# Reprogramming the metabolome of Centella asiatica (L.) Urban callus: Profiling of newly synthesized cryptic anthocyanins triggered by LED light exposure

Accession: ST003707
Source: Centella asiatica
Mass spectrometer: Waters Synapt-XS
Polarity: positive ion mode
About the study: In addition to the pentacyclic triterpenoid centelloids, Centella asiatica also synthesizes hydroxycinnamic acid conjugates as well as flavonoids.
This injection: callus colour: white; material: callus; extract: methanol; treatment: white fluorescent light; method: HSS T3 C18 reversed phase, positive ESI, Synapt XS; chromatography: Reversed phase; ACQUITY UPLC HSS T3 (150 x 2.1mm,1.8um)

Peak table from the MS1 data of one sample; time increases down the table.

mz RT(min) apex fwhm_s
599.565 15.55 3.3e2 3
733.555 15.55 3.1e2 4
360.277 15.55 2.4e2 3
289.204 15.55 2.2e2 3
225.155 15.56 3.4e2 11
166.127 15.57 2.5e2 2
498.385 15.58 2.6e2 3
228.250 15.58 2.5e2 3
342.137 15.58 3.8e2 2
704.568 15.58 2.5e2 2
454.361 15.58 2.2e2 1
267.294 15.59 2.8e2 4
577.560 15.59 2.3e2 5
199.200 15.59 2.7e2 8
454.355 15.59 2.1e2 2
325.317 15.61 2.4e2 1
709.547 15.62 7.9e2 6
301.097 15.63 2.5e2 8
634.520 15.63 2.4e2 1
599.566 15.63 4.3e2 2
376.281 15.63 2.6e2 3
599.550 15.63 3.4e2 3
370.324 15.63 2.3e2 1
634.506 15.63 2.3e2 3
370.338 15.63 2.2e2 2
342.132 15.64 4.0e2 8
704.589 15.64 3.6e2 9
595.433 15.64 3.3e2 2
590.480 15.64 2.8e2 1
414.364 15.64 2.6e2 2
242.306 15.64 3.9e2 11
551.407 15.64 3.4e2 1
704.580 15.64 2.6e2 2
546.450 15.65 4.6e2 3
551.397 15.65 3.8e2 3
464.360 15.65 3.1e2 1
183.141 15.65 5.7e2 16
710.530 15.65 2.9e2 3
414.360 15.65 2.4e2 2
507.377 15.66 6.7e2 3
280.120 15.66 3.9e2 5
267.294 15.66 3.1e2 4
297.267 15.66 2.4e2 8
301.103 15.66 2.2e2 3
502.422 15.66 3.2e2 2
458.387 15.66 3.1e2 3
326.189 15.66 2.2e2 2
360.287 15.66 2.1e2 2
704.567 15.67 2.3e2 3
687.564 15.67 3.2e2 6
174.144 15.69 4.3e2 26
217.122 15.69 2.8e2 2
361.299 15.69 2.2e2 3
576.559 15.69 7.4e2 15
217.125 15.69 3.2e2 13
281.272 15.69 2.4e2 6
231.141 15.69 2.2e2 1
360.276 15.69 2.1e2 5
242.307 15.70 4.0e2 5
225.152 15.70 2.7e2 2
355.319 15.71 2.2e2 16
711.538 15.71 2.2e2 2
704.572 15.72 3.6e2 2
209.120 15.72 2.4e2 5
710.549 15.73 5.1e2 16
733.545 15.73 3.6e2 3
601.558 15.73 2.2e2 5
687.559 15.74 4.0e2 3
425.250 15.74 3.1e2 2
403.268 15.74 2.8e2 2
403.278 15.74 2.7e2 2
602.579 15.75 2.1e2 3
600.570 15.75 2.5e2 5
340.315 15.75 2.4e2 4
311.334 15.75 3.7e2 1
179.080 15.75 2.1e2 9
687.545 15.76 4.2e2 2
710.533 15.76 2.7e2 2
209.122 15.76 2.3e2 2
705.579 15.77 2.7e2 4
354.317 15.77 7.5e2 10
710.560 15.77 2.6e2 2
297.266 15.77 3.2e2 6
281.274 15.78 2.8e2 3
573.539 15.78 2.4e2 2
280.121 15.78 6.4e2 5
283.290 15.78 4.0e2 4
268.296 15.78 2.1e2 2
687.580 15.79 3.1e2 2
230.161 15.79 3.0e2 9
728.588 15.79 2.8e2 3
704.588 15.80 7.3e2 8
705.603 15.80 2.9e2 3
199.199 15.80 3.9e2 11
603.590 15.80 2.1e2 4
601.571 15.81 4.0e2 16
425.410 15.81 2.7e2 2
517.421 15.82 2.7e2 2
644.565 15.82 2.2e2 2
473.382 15.82 3.0e2 2
